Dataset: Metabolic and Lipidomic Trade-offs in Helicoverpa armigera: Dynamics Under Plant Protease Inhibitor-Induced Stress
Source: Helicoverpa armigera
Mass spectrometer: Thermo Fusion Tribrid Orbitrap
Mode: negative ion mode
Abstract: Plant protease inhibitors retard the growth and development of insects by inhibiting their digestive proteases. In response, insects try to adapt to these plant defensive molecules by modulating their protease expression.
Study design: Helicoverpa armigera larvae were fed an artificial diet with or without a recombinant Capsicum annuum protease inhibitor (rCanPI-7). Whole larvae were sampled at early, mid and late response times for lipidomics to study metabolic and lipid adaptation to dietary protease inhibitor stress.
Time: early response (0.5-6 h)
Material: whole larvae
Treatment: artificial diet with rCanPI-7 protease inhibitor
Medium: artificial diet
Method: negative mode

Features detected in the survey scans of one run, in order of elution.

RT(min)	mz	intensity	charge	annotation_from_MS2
0.08	326.8297	1.5e5	-
0.08	258.9157	9.8e4	-
0.10	394.8903	3.9e5	-
0.10	326.9030	1.8e5	-
0.44	520.9098	1.7e5	-
0.48	384.9349	1.8e5	1
0.48	588.8973	1.3e5	-
0.50	452.9224	2.1e5	-
0.50	316.9475	1.8e5	1
0.56	391.1015	4.6e5	-
0.56	377.0857	3.9e5	-
0.56	393.0986	1.6e5	-
0.56	316.7392	1.6e5	-
0.56	553.1547	1.3e5	-	C19H34ClO16-
0.56	379.0829	1.2e5	1
0.59	441.0059	4.5e6	1
0.59	370.9749	4.4e6	1
0.59	349.0702	4.1e6	1
0.59	401.1306	1.0e6	1
0.59	279.0392	9.4e5	-
0.59	387.1149	5.0e5	1
0.59	380.7143	4.9e5	-
0.59	376.0888	4.4e5	-
0.59	281.0362	3.1e5	-
0.59	360.7138	3.1e5	-
0.59	362.7140	3.0e5	-
0.59	549.1681	2.5e5	1
0.59	563.1838	2.4e5	1
0.59	256.0596	2.2e5	-
0.59	306.9687	1.9e5	-
0.59	360.9898	1.7e5	-
0.59	341.1094	1.6e5	1
0.59	438.2002	1.2e5	1
0.59	355.1255	1.1e5	-
0.62	427.0867	8.2e6	1
0.62	357.0570	1.4e6	-
0.62	417.1047	5.0e5	1
0.62	243.0626	3.8e5	1
0.62	334.0761	3.2e5	-
0.62	302.1015	2.7e5	-	Glycero-3-phosphocholine, C8H20NO6P [M+HCOO]-
0.62	267.0739	1.8e5	-
0.62	263.0388	1.7e5	-
0.62	443.0810	1.7e5	-
0.62	347.0740	1.6e5	-
0.62	293.0495	1.6e5	-
0.62	319.0287	1.5e5	-
0.62	442.1362	1.5e5	1
0.62	491.1418	1.4e5	1
0.62	389.1320	1.4e5	-
0.62	521.1523	1.3e5	-
0.62	287.0026	1.3e5	-
0.62	253.9996	1.2e5	-
0.62	261.0232	1.1e5	-
0.62	447.1152	1.0e5	-
0.65	432.1518	8.4e5	1
0.65	329.0883	6.3e5	1
0.65	459.1630	5.4e5	1
0.65	264.0285	4.6e5	1
0.65	289.0682	3.8e5	1
0.65	359.0892	2.4e5	1
0.65	461.1311	2.3e5	-
0.65	318.1175	1.4e5	-
0.65	229.0236	1.2e5	-
0.65	485.0925	1.2e5	-
0.65	266.0887	1.1e5	-
0.65	471.0770	9.8e4	-
0.65	327.0243	9.6e4	-
0.68	359.0993	2.2e7	1
0.68	418.1363	3.9e5	1
0.68	478.1728	3.9e5	1
0.68	313.0935	3.2e5	1
0.68	443.0606	3.1e5	1
0.68	444.1884	2.8e5	1
0.68	287.0445	2.4e5	1
0.68	296.8828	1.6e5	-
0.68	333.0944	1.3e5	1
0.68	421.1372	1.3e5	1
0.71	403.1252	2.3e6	1	C17H23O11-
0.71	375.1314	1.3e5	1	C17H19N4O6-
0.71	436.1256	1.2e5	1
0.74	393.1772	3.0e5	1
0.74	449.1306	2.5e5	1	C18H25O13-
0.74	335.0775	2.2e5	-	C16H15O8-
0.74	481.1358	1.6e5	1
0.77	514.2850	1.2e6	1
0.77	343.2128	3.5e5	1	C18H31O6-
0.77	439.2818	3.3e5	1	C23H39N2O6-
0.77	468.1628	3.0e5	1
0.77	377.1819	2.4e5	1
0.77	361.1497	1.3e5	1
0.77	445.1720	1.1e5	1
0.77	391.1896	1.1e5	1
0.80	301.0720	5.9e6	1	C16H13O6-
0.80	273.1710	2.3e5	1	C14H25O5-
0.80	275.9973	1.3e5	1	C12H6NO5S-
0.80	508.2686	1.1e5	1
0.80	341.1971	1.0e5	1
0.83	987.5184	1.9e5	1	C49H79O20-
0.83	393.2050	1.9e5	1	C18H34O7P-
0.83	347.2440	1.8e5	1	C18H35O6-
0.83	596.3214	1.7e5	1
0.83	449.2760	1.4e5	1
0.86	325.2026	5.9e5	1	C18H29O5-
0.86	345.2283	5.4e5	1	C18H33O6-
0.86	413.1950	2.1e5	1
0.86	447.1346	1.3e5	1
0.86	267.0665	1.1e5	1
0.86	301.2015	1.0e5	1
0.86	397.2709	9.9e4	1	C21H37N2O5-
0.89	329.2335	1.1e7	1
0.89	327.2184	1.8e6	1	C18H31O5-
0.89	441.2973	8.9e5	1	C23H41N2O6-
0.92	331.2478	2.2e6	1
0.92	464.3020	1.0e6	1
0.92	498.2899	8.4e5	1
0.92	255.1603	3.0e5	1	C14H23O4-
0.92	659.4751	1.2e5	1
0.92	307.1916	9.7e4	1	C18H27O4-
0.95	423.2867	2.5e6	1	C23H39N2O5-
0.95	397.2209	2.3e5	1
0.95	399.2865	1.9e5	1	C21H39N2O5-
0.98	283.0612	6.6e5	1
0.98	257.1759	4.5e5	1	C14H25O4-
0.98	475.2914	2.1e5	1	C24H43O9-
1.01	490.2577	1.6e5	1	C23H41NO8P-
1.01	452.3019	9.7e4	1
1.04	580.3259	4.2e5	1
1.04	492.2732	2.8e5	1
1.04	431.2649	2.7e5	1
1.04	578.3102	2.7e5	1
1.04	443.3126	1.6e5	1	C23H43N2O6-
1.07	425.3020	5.5e5	1
1.07	534.2278	3.0e5	1
1.07	421.2710	2.0e5	1	C23H37N2O5-
1.07	377.2097	1.5e5	1	C18H34O6P-
1.07	471.0619	1.4e5	1
1.07	420.2505	1.4e5	1
1.07	283.1915	1.4e5	1
1.07	467.2650	1.1e5	1
1.07	375.0523	1.1e5	1
1.10	393.2285	2.9e5	1
1.10	285.2071	2.3e5	1
1.10	329.0474	9.8e4	-
1.13	395.2438	2.8e6	1
1.13	431.2205	4.6e5	1
1.13	433.2805	3.5e5	1
1.13	441.2493	3.0e5	1	C23H37O8-
1.13	429.2493	1.6e5	1
1.13	259.1915	1.2e5	1
1.13	458.2397	9.4e4	1
1.16	293.1758	2.7e5	1	C17H25O4-
1.22	448.3069	5.4e5	1
1.22	379.2102	2.4e5	1	C19H32NaO6-
1.22	463.2702	1.1e5	1	C26H39O7-
1.22	287.2228	9.7e4	-
1.25	311.2232	6.5e6	1	C18H31O4-
1.25	431.1840	7.2e5	1
1.25	327.2288	4.0e5	1	C17H31N2O4-
1.25	453.2859	2.3e5	1	C25H41O7-
1.25	421.1555	1.5e5	1
1.25	407.2803	1.4e5	1
1.31	313.2379	7.3e6	-
1.31	593.2737	4.2e6	1	LPI 18:3, C27H47O12P [M-H]-
1.31	423.2865	3.0e6	1	C23H39N2O5-
1.31	265.1480	6.1e5	1
1.31	617.2735	5.9e5	1	LPI 20:5, C29H47O12P [M-H]-
1.31	661.2612	1.5e5	1
1.31	491.2740	1.2e5	-
1.34	518.2525	2.0e6	1	C24H41NO9P-
1.34	542.2527	4.4e5	1
1.34	625.4691	1.4e5	1
1.34	459.2965	1.1e5	1
1.37	313.2283	1.0e5	1
1.39	313.2383	1.5e7	1	C18H33O4-
1.39	297.1530	8.2e5	1	C16H25O3S-
1.39	627.4845	3.6e5	1	C36H67O8-
1.39	390.2398	2.6e5	1
1.39	353.2445	1.9e5	1	C19H33N2O4-
1.39	349.2150	1.7e5	1
1.39	550.2229	1.2e5	1
1.42	309.2076	6.7e5	1	C18H29O4-
1.42	381.2258	5.5e5	1	C19H34NaO6-
1.42	505.2573	2.8e5	1
1.42	449.2133	1.6e5	1
1.42	649.4668	1.2e5	1	C36H66NaO8-
1.51	569.2733	1.6e5	1	LPI 16:1, C25H47O12P [M-H]-
1.51	341.2444	1.2e5	1	C18H33N2O4-
1.54	494.2525	2.8e5	1	C22H41NO9P-
1.54	415.2700	2.3e5	1
1.54	536.2994	2.1e5	1	LPC 16:2, C24H46NO7P [M+HCOO]-
1.57	293.2122	2.9e5	1	C18H29O3-
1.57	309.1744	1.4e5	1
1.60	425.3022	1.0e6	1	C23H41N2O5-
1.60	663.2766	5.0e5	1
1.60	731.2644	1.9e5	1
1.60	379.2602	1.3e5	1
1.60	595.2686	1.1e5	-
1.66	595.2898	1.4e7	1
1.66	586.3160	2.1e5	1	LPC 20:5, C28H48NO7P [M+HCOO]-
1.66	1116.5652	1.1e5	1
